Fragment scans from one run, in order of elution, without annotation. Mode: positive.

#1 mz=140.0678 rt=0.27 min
strong (>30%): 80.947 140.068
medium (5-30%): 82.944 121.038 79.021
weak (<5%): 122.042 80.983

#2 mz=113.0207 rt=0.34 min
strong (>30%): 113.020
medium (5-30%): 96.045

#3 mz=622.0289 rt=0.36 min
strong (>30%): 622.031
medium (5-30%): 540.005 176.066
weak (<5%): 393.970 246.915 203.051 167.938 457.985 311.949 227.925 333.943 475.993 228.912 329.957 353.956 226.916 477.989 154.086

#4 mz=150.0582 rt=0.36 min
strong (>30%): 150.060 104.052 133.033
medium (5-30%): 91.043 130.955 102.053 135.026

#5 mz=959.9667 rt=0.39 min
strong (>30%): 959.972
medium (5-30%): 922.017 226.043 160.028 828.786 203.044 346.192 135.004 541.943 194.038 642.189 850.033
weak (<5%): 213.080 227.047 624.898 635.277 698.466 456.913

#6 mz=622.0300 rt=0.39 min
strong (>30%): 622.030
medium (5-30%): 540.006 331.957 558.021 269.938 227.921 287.944
weak (<5%): 413.976 212.912 265.947 455.989 247.935 290.923 232.922 267.935 246.918 229.924 268.931

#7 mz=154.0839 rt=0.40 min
strong (>30%): 154.086
medium (5-30%): 93.035 152.101 125.056 141.034 111.045 99.001 110.945 109.104 86.992

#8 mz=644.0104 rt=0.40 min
strong (>30%): 644.008
medium (5-30%): 234.981 176.067 312.027 246.999 313.086 170.058 226.045 381.957 154.081 334.142 267.043 184.048 310.762 296.983 580.871 232.003 527.856

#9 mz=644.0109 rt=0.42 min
strong (>30%): 644.009
medium (5-30%): 203.053 204.059 572.029 477.813 329.081 80.945 366.070 447.956 479.099 272.954 428.006 324.874 242.022 290.939 159.042 161.013 344.949

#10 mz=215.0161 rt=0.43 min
strong (>30%): 215.017
medium (5-30%): 127.037 172.958 209.071 133.924 149.003 113.019 106.876 80.949 196.142
weak (<5%): 154.050 197.008 131.930 132.104 211.013 85.025 108.914 193.017

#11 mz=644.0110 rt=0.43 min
strong (>30%): 644.006
medium (5-30%): 234.985 278.299 168.201 394.927 479.950 226.042 477.823 435.953 176.065 279.960 245.977 348.007 458.905 479.988 96.921 131.904 206.068

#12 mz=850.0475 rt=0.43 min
strong (>30%): 808.005
medium (5-30%): 850.047 809.012 203.055 227.922 675.971 232.925 278.030
weak (<5%): 183.953 319.931 452.908 471.066 676.026 174.035 374.981 359.938 234.980 244.933

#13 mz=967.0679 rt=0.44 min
strong (>30%): 922.008
medium (5-30%): 923.027 234.987 924.025 677.978 227.924 247.929 259.937 341.934 256.966 340.936 255.959 299.922 429.081 435.942 525.972 943.998 455.076

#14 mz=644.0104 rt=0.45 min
strong (>30%): 644.014
medium (5-30%): 176.062 515.116 164.921 212.998 343.991 291.930 203.059 470.055 339.911 584.825 383.047 439.171 226.043 229.892 323.065 207.972 290.948

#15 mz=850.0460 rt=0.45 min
strong (>30%): 808.006
medium (5-30%): 808.997 675.982 850.052 213.004 638.949 227.922 245.935 597.194 809.995 254.974 563.974 411.955 693.340 182.078 578.038 807.830 459.964

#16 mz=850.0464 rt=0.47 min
strong (>30%): 808.000
medium (5-30%): 850.057 809.003 245.933 204.066 563.960 176.063 319.934 109.979 471.952 173.958
weak (<5%): 305.997 848.382 573.917 131.955 153.987 254.822 231.078

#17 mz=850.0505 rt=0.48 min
strong (>30%): 807.996 850.048
medium (5-30%): 809.002 203.053 176.064 358.931 391.928 320.928 210.049 319.930 204.061 455.024 266.924 159.026 543.951 149.016 437.919 398.874

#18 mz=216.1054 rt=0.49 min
strong (>30%): 216.108
medium (5-30%): 132.106 172.994 82.026 141.113 172.083 151.938 85.026 86.094 126.088 193.032 175.031 80.939 144.966 196.946 146.999

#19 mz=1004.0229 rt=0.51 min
strong (>30%): 943.994
medium (5-30%): 945.015 943.921 944.969 84.078 191.079 203.053 301.924
weak (<5%): 273.106 475.006 516.107 752.970 590.297 600.886 848.241 82.947 703.953 290.103

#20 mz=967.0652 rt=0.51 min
strong (>30%): 922.008
medium (5-30%): 923.009 229.921 203.052 175.993 247.930 921.927 924.040 228.906 730.117 359.017 926.981 780.578 792.866 143.033 226.038 341.943 577.981

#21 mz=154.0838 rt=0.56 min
strong (>30%): 154.082
medium (5-30%): 135.944 138.148 97.057 116.923 136.076 78.997 93.069 110.068 82.040 125.003 125.066

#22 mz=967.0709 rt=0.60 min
strong (>30%): 922.008
medium (5-30%): 229.920 923.021 789.998 210.048 678.000 453.949 454.927 431.952 523.005 924.017 164.921 752.655
weak (<5%): 564.961 569.829 565.956 543.945 622.054

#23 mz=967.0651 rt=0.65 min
strong (>30%): 922.010
medium (5-30%): 923.023 921.883 263.087 370.878 678.802 180.004 271.926 350.122 790.007 431.894 924.028 940.963 203.051 246.918 341.942 344.980 451.942

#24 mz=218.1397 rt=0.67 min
strong (>30%): 218.138
medium (5-30%): 84.959 85.027 145.059 160.976 165.010 198.953 195.834 201.011 132.045 141.053 179.002 158.972 141.957 132.968 159.067 186.995

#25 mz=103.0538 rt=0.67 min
strong (>30%): 103.053
medium (5-30%): 84.960

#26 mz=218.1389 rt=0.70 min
strong (>30%): 85.027 158.975 157.084 200.170 144.073 152.981 155.946
medium (5-30%): 78.998 161.001 132.987 105.959 198.916 174.021 116.974 102.052

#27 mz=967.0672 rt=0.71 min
strong (>30%): 922.009 923.016
medium (5-30%): 321.931 245.939 677.985 276.984 270.917 340.847 181.058 922.261 657.875 328.962 342.932 376.960 757.838 924.021 176.068 330.869

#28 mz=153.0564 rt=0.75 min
strong (>30%): 93.034 107.058 128.983 85.869 113.016 136.042
medium (5-30%): 125.006 134.992 135.930 88.957 119.078 137.078 108.044

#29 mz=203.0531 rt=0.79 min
strong (>30%): 203.054 159.968 141.959 136.954 118.942
medium (5-30%): 178.986 161.013 97.967 84.957 177.982 153.834 181.015 145.051 148.908 197.013 184.992 86.094 145.087

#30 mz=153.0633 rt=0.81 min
strong (>30%): 153.063
medium (5-30%): 136.039 81.068 147.000 130.959 135.116 125.959

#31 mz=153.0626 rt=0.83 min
strong (>30%): 153.064
medium (5-30%): 135.123 111.038 135.079 134.982 126.999 143.180 124.072 109.063

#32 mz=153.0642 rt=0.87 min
strong (>30%): 153.064
medium (5-30%): 136.036 123.080 133.947 124.077 125.004 125.060 93.034

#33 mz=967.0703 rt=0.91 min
strong (>30%): 922.014
medium (5-30%): 319.944 677.975 923.020 922.987 245.932 781.746 743.093 798.255 321.928 296.102 222.086 801.090 923.980 492.797 520.076 167.052 208.964

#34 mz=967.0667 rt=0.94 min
strong (>30%): 922.006 923.007
medium (5-30%): 374.021 243.934 373.118 210.053 230.927 433.948 673.832 259.945 678.070 807.948 347.987 173.989 921.844 155.071 512.355 446.902

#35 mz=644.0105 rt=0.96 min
strong (>30%): 644.016
medium (5-30%): 410.988 350.990 210.056 425.460 533.149 214.020 403.020 482.464 510.006 342.997 474.787 506.914 616.425 454.819 518.591 546.940 305.116

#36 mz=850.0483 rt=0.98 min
strong (>30%): 808.001 809.004
medium (5-30%): 850.046 245.939 227.923 330.991 344.931 167.941 543.965 564.954 262.938 431.935 175.991 532.919 212.916 675.973 237.967 347.993

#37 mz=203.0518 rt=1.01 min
strong (>30%): 141.957 84.959 159.966 161.009 118.941 160.990 97.968
medium (5-30%): 179.022 177.979 163.034 145.066 178.998 203.051 116.968 162.018 132.966 106.942 142.954

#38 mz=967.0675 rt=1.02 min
strong (>30%): 922.006
medium (5-30%): 923.051 677.973 263.911 872.051 433.938 582.809 232.921 701.865 721.885 924.020 210.045 320.068 600.880 635.968 153.001 153.985 249.933

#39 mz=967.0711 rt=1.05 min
strong (>30%): 922.008
medium (5-30%): 563.292 924.024 210.049 789.979 230.935 143.034 218.966 390.942 434.953 117.986 299.062 411.017 454.866 645.973 829.973 320.890 668.790

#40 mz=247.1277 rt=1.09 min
strong (>30%): 247.129 118.086
medium (5-30%): 119.089 185.985 125.989 225.150 136.949 149.017 190.999 130.050 230.114 84.958 187.058 229.039 239.041 80.050 188.967 197.006

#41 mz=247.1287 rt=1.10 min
strong (>30%): 118.087 219.023 230.078
medium (5-30%): 84.042 97.995 184.100 230.097 190.042 188.063 189.007 120.034 156.983 119.944 202.021 135.946 231.109 229.124 162.967

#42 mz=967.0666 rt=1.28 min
strong (>30%): 922.016 923.010
medium (5-30%): 921.943 677.976 392.169 543.940 806.650 355.925 423.719 618.149 229.924 759.324 382.975 556.006 662.915 301.939 393.846 112.893

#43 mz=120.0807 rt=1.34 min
strong (>30%): 120.082
medium (5-30%): 78.983 109.030 105.038 79.018 79.075 101.022 88.023 88.932 90.948
weak (<5%): 106.031

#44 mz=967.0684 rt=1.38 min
strong (>30%): 922.017
medium (5-30%): 923.014 677.975 247.933 367.281 919.768 743.929 769.390 167.058 275.997 568.103 642.833 161.076 239.097 737.061 250.918 446.998 675.975

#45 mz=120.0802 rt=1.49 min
strong (>30%): 120.080
medium (5-30%): 92.006 108.041 88.021

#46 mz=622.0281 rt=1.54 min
strong (>30%): 622.032
medium (5-30%): 205.098 188.070 540.006 558.015 263.008
weak (<5%): 415.978 331.955 247.932 287.943 144.082 146.057 329.954 333.948 603.272 261.060 353.925 160.094

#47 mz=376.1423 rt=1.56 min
strong (>30%): 376.141 200.111
medium (5-30%): 201.113
weak (<5%): 156.083 188.069 205.091 126.087 197.129 244.991 159.015 172.983 197.084 276.164 249.064 102.052 145.013 202.103 206.105

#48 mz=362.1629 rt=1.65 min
strong (>30%): 362.161 200.110 181.075
medium (5-30%): 156.083 201.111 205.103
weak (<5%): 284.092 203.050 231.053 304.091 269.018 146.106 178.950 167.074 175.002 191.000 289.124 335.059

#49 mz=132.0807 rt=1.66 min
strong (>30%): 132.082
medium (5-30%): 120.014 113.964 87.099 120.041 89.942 87.044
weak (<5%): 119.040

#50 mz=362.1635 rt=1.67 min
strong (>30%): 362.161 181.071 200.111
medium (5-30%): 156.082 182.075 124.051 201.113 157.085
weak (<5%): 180.833 180.966 93.048 302.071 149.015 295.074 268.981 138.066 158.073 196.033

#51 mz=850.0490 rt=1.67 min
strong (>30%): 808.003
medium (5-30%): 808.996 850.058 212.914 675.984 80.949 561.964 368.994 486.895 232.920 324.020 200.105 243.044 248.919 291.970 490.019 555.001 371.096

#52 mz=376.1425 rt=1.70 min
strong (>30%): 376.143 200.110
medium (5-30%): 201.113 156.085
weak (<5%): 202.109 159.025 251.087

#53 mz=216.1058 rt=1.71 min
strong (>30%): 216.106
medium (5-30%): 172.078 178.012 170.085
weak (<5%): 143.069 174.972 139.075 211.038 187.034 84.962 133.926 170.121 210.098 171.048 146.094 165.091

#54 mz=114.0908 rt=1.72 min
strong (>30%): 114.091
medium (5-30%): 90.947
weak (<5%): 100.938

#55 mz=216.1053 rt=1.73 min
strong (>30%): 216.105
medium (5-30%): 172.077 192.103 205.040 139.098
weak (<5%): 168.038 108.082 165.009 170.120 176.019 199.123 128.981 176.984 133.929

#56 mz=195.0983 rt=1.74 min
strong (>30%): 195.098
medium (5-30%): 135.042 154.123 178.978 111.981 152.070 113.965 169.992 180.062 163.025 146.995 151.036
weak (<5%): 153.054 157.102 131.976 173.004

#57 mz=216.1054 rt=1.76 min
strong (>30%): 216.106
medium (5-30%): 172.079 84.960 139.100
weak (<5%): 108.082 153.035 167.004 167.042 190.987 147.029 134.987 203.060 122.097 139.077 205.038 138.985 157.067 177.037

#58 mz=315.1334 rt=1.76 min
strong (>30%): 315.136
medium (5-30%): 238.085 224.109 182.096 239.097 199.095 200.980 210.092 257.114 273.874 287.121 270.133 155.071 211.091 177.045 202.117 144.004 306.686

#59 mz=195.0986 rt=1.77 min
strong (>30%): 195.096
weak (<5%): 135.042 168.018 125.966 177.104 167.118 176.065 156.885 168.054 152.977 84.959 177.061 148.969 153.052 166.087 113.965 172.974

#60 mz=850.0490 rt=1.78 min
strong (>30%): 807.999
medium (5-30%): 850.054 808.998 675.967 772.289 315.947 492.894 719.391 182.081 228.086 614.283 626.377 227.919 299.920 411.855 292.112 164.956 484.557

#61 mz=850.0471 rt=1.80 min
strong (>30%): 808.002
medium (5-30%): 809.006 175.982 523.947 215.018 484.497 675.974 353.020 196.115 258.114 289.022 369.964 245.937 400.052 252.095 590.154 375.059 580.893

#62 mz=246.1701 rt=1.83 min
strong (>30%): 246.171 85.029
medium (5-30%): 188.070 146.068
weak (<5%): 187.094 170.054 86.030 115.058 201.094 210.086 162.979 224.934 187.122 165.074 193.118 203.973 98.067 191.904

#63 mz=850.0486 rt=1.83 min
strong (>30%): 807.997
medium (5-30%): 850.044 808.998 227.925 247.935 675.998 372.387 577.869 339.945 563.958 165.066 543.968 622.926 807.931 258.965 471.981 765.103 196.099

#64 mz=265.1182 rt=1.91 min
strong (>30%): 130.049 265.121
medium (5-30%): 84.046 131.057 247.106 129.062 91.056 102.060 120.077 263.198 219.932 232.122 163.948 252.090 133.969 232.072 182.036 136.064

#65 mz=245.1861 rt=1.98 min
strong (>30%): 86.097 245.188
medium (5-30%): 132.095 207.014 87.099 154.059 222.999 120.953 184.968 235.050 143.005 130.057 149.076 158.996 182.151 227.111 107.081

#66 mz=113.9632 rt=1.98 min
strong (>30%): 113.964
medium (5-30%): 100.946 97.101 112.030 95.015 80.999 108.957 84.043 90.947
weak (<5%): 97.061

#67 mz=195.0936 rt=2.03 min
strong (>30%): 195.093
medium (5-30%): 135.045 138.063 155.005 117.050 167.076 171.038 163.056 139.078 141.960 154.982
weak (<5%): 181.073

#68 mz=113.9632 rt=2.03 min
strong (>30%): 113.962
medium (5-30%): 90.950 86.066 112.028 91.950

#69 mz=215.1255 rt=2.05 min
strong (>30%): 215.124
medium (5-30%): 133.925 172.957 131.932 152.994 176.983 101.062 110.977 151.930 154.941 169.084 134.056 141.021 182.996 111.079 146.999 94.088 143.993

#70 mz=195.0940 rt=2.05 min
strong (>30%): 138.065 137.054 140.040 172.977 170.955 113.961 177.004
medium (5-30%): 151.975

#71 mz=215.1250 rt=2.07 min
strong (>30%): 215.124
medium (5-30%): 100.043 133.931 199.097 125.094 133.032 176.093 138.069 152.099 171.008 208.993 128.020 151.941 199.027 190.971
weak (<5%): 125.031

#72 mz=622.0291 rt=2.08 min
strong (>30%): 622.028
medium (5-30%): 540.006 455.983
weak (<5%): 267.943 274.928 248.918 269.939 413.987 232.984 311.951 209.932 243.940 287.945 228.916 270.928 477.985 541.030 558.028

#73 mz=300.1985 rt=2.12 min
strong (>30%): 300.198 193.138 143.093
medium (5-30%): 250.158 123.116 216.120 115.040 159.062 277.007 102.093 181.034 235.037 242.073 234.181 230.140 284.854 186.970 176.113

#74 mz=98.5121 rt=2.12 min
strong (>30%): 98.513 87.004
medium (5-30%): 77.999

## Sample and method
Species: Homo sapiens
Instrument: maXis 4G
Preparation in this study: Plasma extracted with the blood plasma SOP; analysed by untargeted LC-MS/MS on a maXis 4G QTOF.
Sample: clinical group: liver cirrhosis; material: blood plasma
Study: Nobel twin study blood plasma
